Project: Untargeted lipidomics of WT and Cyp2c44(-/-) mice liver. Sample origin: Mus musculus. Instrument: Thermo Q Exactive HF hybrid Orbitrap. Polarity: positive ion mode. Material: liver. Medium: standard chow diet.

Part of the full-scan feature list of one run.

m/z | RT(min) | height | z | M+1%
300.2537 | 5.91 | 1.8e6 | - | -
608.3930 | 5.91 | 1.7e6 | 1 | 37
630.3773 | 5.91 | 1.6e6 | - | -
656.3939 | 5.91 | 1.5e6 | - | -
353.1576 | 5.91 | 1.5e6 | - | -
397.1837 | 5.91 | 1.4e6 | - | -
477.3346 | 5.91 | 1.4e6 | - | -
341.1577 | 5.91 | 1.3e6 | - | -
461.2882 | 5.91 | 1.3e6 | - | -
692.4512 | 5.91 | 1.3e6 | 1 | 46
217.0183 | 5.91 | 1.2e6 | - | -
492.4043 | 5.91 | 1.2e6 | - | -
606.3776 | 5.91 | 1.2e6 | - | -
339.1419 | 5.91 | 1.1e6 | - | -
411.1993 | 5.91 | 1.1e6 | - | -
381.1889 | 5.91 | 1.1e6 | - | -
295.1157 | 5.91 | 1.0e6 | - | -
399.1996 | 5.91 | 9.9e5 | - | -
517.3868 | 5.91 | 9.9e5 | - | -
385.1839 | 5.91 | 9.9e5 | - | -
455.2255 | 5.91 | 9.7e5 | - | -
586.4681 | 5.91 | 8.7e5 | - | -
408.2934 | 5.92 | 8.1e6 | 1 | 27
358.3684 | 5.92 | 4.4e6 | - | -
610.3353 | 5.92 | 1.3e6 | 1 | 37
699.3726 | 5.92 | 1.3e6 | 1 | 40
203.2238 | 5.92 | 1.2e6 | - | -
411.3834 | 5.94 | 2.9e6 | - | -
934.5313 | 5.94 | 2.5e6 | 1 | 50
334.1861 | 5.94 | 2.3e6 | - | -
694.4058 | 5.94 | 1.7e6 | - | -
372.3111 | 5.94 | 1.3e6 | - | -
464.3138 | 5.94 | 1.2e6 | - | -
348.2017 | 5.94 | 1.2e6 | - | -
393.3729 | 5.96 | 5.0e6 | 1 | 27
285.2216 | 5.96 | 3.3e6 | - | -
378.2121 | 5.96 | 2.7e6 | - | -
475.2606 | 5.96 | 2.0e6 | - | -
376.2330 | 5.96 | 1.2e6 | - | -
350.3264 | 5.96 | 8.9e5 | - | -
380.2280 | 5.96 | 8.7e5 | - | -
408.2304 | 5.97 | 4.2e6 | 1 | 20
251.0469 | 5.97 | 2.4e6 | - | -
686.4400 | 5.97 | 2.3e6 | - | -
772.4764 | 5.97 | 1.4e6 | 1 | 47
317.2475 | 5.97 | 1.0e6 | - | -
624.3516 | 5.97 | 1.0e6 | - | -
536.3340 | 5.99 | 4.0e6 | - | -
495.4625 | 5.99 | 2.8e6 | - | -
658.3654 | 6.01 | 9.6e6 | 1 | 37
446.3985 | 6.01 | 2.2e6 | - | -
678.4633 | 6.01 | 1.7e6 | - | -
466.3289 | 6.01 | 1.7e6 | - | -
782.4836 | 6.01 | 1.4e6 | 1 | 44
814.4403 | 6.01 | 1.3e6 | - | -
351.3257 | 6.03 | 6.8e6 | 1 | 29
369.3837 | 6.03 | 1.7e6 | - | -
892.4838 | 6.03 | 1.1e6 | - | -
662.5724 | 6.03 | 9.0e5 | 1 | 38
494.3239 | 6.05 | 1.2e6 | - | -
510.3187 | 6.05 | 9.4e5 | - | -
680.4146 | 6.05 | 9.0e5 | - | -
426.3938 | 6.07 | 7.4e6 | 1 | 28
694.4305 | 6.07 | 1.3e6 | - | -
468.4402 | 6.07 | 1.1e6 | - | -
668.4114 | 6.08 | 2.4e6 | - | -
526.4462 | 6.08 | 2.1e6 | - | -
708.4205 | 6.10 | 3.9e6 | 1 | 42
438.3928 | 6.10 | 1.9e6 | - | -
300.2896 | 6.11 | 6.5e6 | 1 | 22
651.4435 | 6.11 | 6.4e6 | - | -
396.3947 | 6.11 | 4.5e6 | 1 | 23
322.2717 | 6.11 | 2.9e6 | - | -
636.4054 | 6.11 | 2.4e6 | - | -
706.4302 | 6.11 | 2.4e6 | 1 | 42
442.3310 | 6.11 | 1.6e6 | - | -
527.3557 | 6.11 | 1.5e6 | - | -
645.3967 | 6.11 | 1.5e6 | - | -
740.4361 | 6.11 | 1.5e6 | - | -
718.3975 | 6.11 | 1.4e6 | - | -
464.3140 | 6.11 | 1.4e6 | - | -
728.4137 | 6.11 | 1.2e6 | - | -
410.3730 | 6.11 | 1.1e6 | - | -
440.3729 | 6.11 | 1.1e6 | - | -
341.1571 | 6.11 | 1.0e6 | - | -
411.1991 | 6.11 | 9.2e5 | - | -
406.2433 | 6.11 | 8.8e5 | - | -
346.2740 | 6.12 | 9.5e6 | 1 | 23
902.5408 | 6.12 | 6.5e6 | 1 | 59
854.5564 | 6.12 | 6.5e6 | 1 | 49
496.3398 | 6.12 | 5.5e6 | 1 | 27
444.4045 | 6.12 | 4.9e6 | 1 | 29
664.4191 | 6.12 | 4.5e6 | 1 | 34
676.4555 | 6.12 | 4.4e6 | 1 | 43
828.5026 | 6.12 | 4.3e6 | 1 | 50
732.4458 | 6.12 | 3.1e6 | 1 | 38
814.5236 | 6.12 | 3.0e6 | 1 | 47
660.4242 | 6.12 | 2.4e6 | - | -
966.5193 | 6.12 | 2.2e6 | 1 | 56
910.5338 | 6.12 | 2.2e6 | 1 | 37
994.5502 | 6.12 | 2.2e6 | 1 | 55
290.1598 | 6.12 | 1.8e6 | - | -
392.2280 | 6.12 | 1.8e6 | - | -
888.5613 | 6.12 | 1.7e6 | - | -
778.4885 | 6.12 | 1.7e6 | - | -
758.4608 | 6.12 | 1.6e6 | - | -
896.5683 | 6.12 | 1.6e6 | 1 | 60
500.4303 | 6.12 | 1.6e6 | - | -
860.5329 | 6.12 | 1.4e6 | 1 | 51
900.5228 | 6.12 | 1.4e6 | 1 | 68
850.4848 | 6.12 | 1.4e6 | - | -
570.4747 | 6.12 | 1.3e6 | - | -
481.4256 | 6.12 | 1.2e6 | - | -
674.4029 | 6.12 | 1.2e6 | - | -
952.5025 | 6.12 | 1.2e6 | 1 | 47
580.3606 | 6.12 | 1.2e6 | - | -
505.3863 | 6.12 | 1.2e6 | - | -
720.4482 | 6.12 | 1.2e6 | - | -
764.4740 | 6.12 | 1.2e6 | - | -
556.4584 | 6.12 | 1.1e6 | - | -
806.5174 | 6.12 | 1.0e6 | - | -
626.4995 | 6.12 | 1.0e6 | - | -
518.4224 | 6.12 | 1.0e6 | - | -
598.5054 | 6.12 | 9.9e5 | - | -
796.5146 | 6.12 | 9.9e5 | - | -
936.5496 | 6.12 | 9.7e5 | - | -
928.5573 | 6.12 | 9.5e5 | - | -
682.4056 | 6.12 | 8.7e5 | - | -
868.5347 | 6.14 | 5.2e6 | 1 | 52
852.5406 | 6.14 | 4.1e6 | 1 | 53
454.3885 | 6.14 | 4.0e6 | 1 | 37
848.5656 | 6.14 | 3.8e6 | 1 | 40
678.4348 | 6.14 | 3.7e6 | 1 | 45
844.5358 | 6.14 | 3.7e6 | 1 | 50
772.4777 | 6.14 | 3.3e6 | 1 | 44
886.5461 | 6.14 | 3.2e6 | 1 | 60
650.4043 | 6.14 | 3.2e6 | 1 | 34
862.5474 | 6.14 | 3.0e6 | 1 | 42
381.2973 | 6.14 | 2.8e6 | - | -
812.5078 | 6.14 | 2.7e6 | 1 | 49
894.5469 | 6.14 | 2.5e6 | 1 | 54
924.5224 | 6.14 | 2.4e6 | 1 | 52
884.5296 | 6.14 | 2.4e6 | 1 | 49
284.2584 | 6.14 | 2.2e6 | - | -
662.4050 | 6.14 | 2.1e6 | - | -
746.4617 | 6.14 | 1.9e6 | 1 | 50
812.5461 | 6.14 | 1.8e6 | 1 | 50
692.4504 | 6.14 | 1.7e6 | - | -
676.4195 | 6.14 | 1.7e6 | - | -
836.5045 | 6.14 | 1.5e6 | 1 | 40
826.4861 | 6.14 | 1.5e6 | 1 | 58
690.4343 | 6.14 | 1.4e6 | - | -
491.3696 | 6.14 | 1.2e6 | - | -
700.4181 | 6.14 | 1.2e6 | - | -
826.5262 | 6.14 | 1.1e6 | - | -
880.5672 | 6.14 | 1.1e6 | - | -
688.4181 | 6.14 | 1.1e6 | - | -
754.4282 | 6.14 | 1.1e6 | - | -
397.1827 | 6.14 | 1.1e6 | - | -
714.4346 | 6.14 | 1.1e6 | - | -
690.3986 | 6.14 | 1.1e6 | - | -
351.2293 | 6.14 | 1.1e6 | - | -
908.5271 | 6.14 | 1.0e6 | - | -
672.3873 | 6.14 | 1.0e6 | - | -
535.3970 | 6.14 | 1.0e6 | - | -
455.2241 | 6.14 | 1.0e6 | - | -
676.3832 | 6.14 | 9.2e5 | - | -
726.4206 | 6.14 | 9.1e5 | - | -
519.4023 | 6.14 | 8.7e5 | - | -
349.2737 | 6.15 | 9.6e6 | 1 | 26
652.4376 | 6.15 | 6.4e6 | 1 | 44
202.2163 | 6.15 | 4.7e6 | - | -
892.5323 | 6.15 | 3.6e6 | 1 | 54
422.4103 | 6.15 | 3.4e6 | 1 | 28
876.5348 | 6.15 | 2.4e6 | 1 | 45
403.2819 | 6.15 | 2.4e6 | - | -
428.3160 | 6.15 | 2.3e6 | - | -
466.3883 | 6.15 | 2.2e6 | - | -
303.2319 | 6.15 | 2.1e6 | - | -
408.3945 | 6.15 | 2.1e6 | 1 | 25
518.3217 | 6.15 | 1.6e6 | - | -
866.5184 | 6.15 | 1.5e6 | 1 | 42
874.5216 | 6.15 | 1.1e6 | - | -
375.3228 | 6.15 | 1.0e6 | - | -
890.5163 | 6.15 | 8.8e5 | - | -
550.3861 | 6.16 | 7.7e6 | 1 | 32
572.3688 | 6.16 | 6.2e6 | - | -
381.3359 | 6.16 | 2.4e6 | - | -
287.2371 | 6.16 | 2.0e6 | - | -
542.4773 | 6.16 | 1.9e6 | 1 | 39
203.2233 | 6.16 | 1.2e6 | - | -
420.2589 | 6.16 | 9.6e5 | - | -
624.3876 | 6.18 | 3.0e6 | - | -
710.4351 | 6.18 | 1.4e6 | - | -
660.3868 | 6.18 | 1.3e6 | - | -
652.3854 | 6.18 | 9.6e5 | - | -
688.4558 | 6.20 | 5.0e6 | 1 | 47
878.5421 | 6.20 | 4.2e6 | 1 | 49
638.4036 | 6.20 | 4.1e6 | 1 | 36
458.3839 | 6.20 | 2.1e6 | 1 | 31
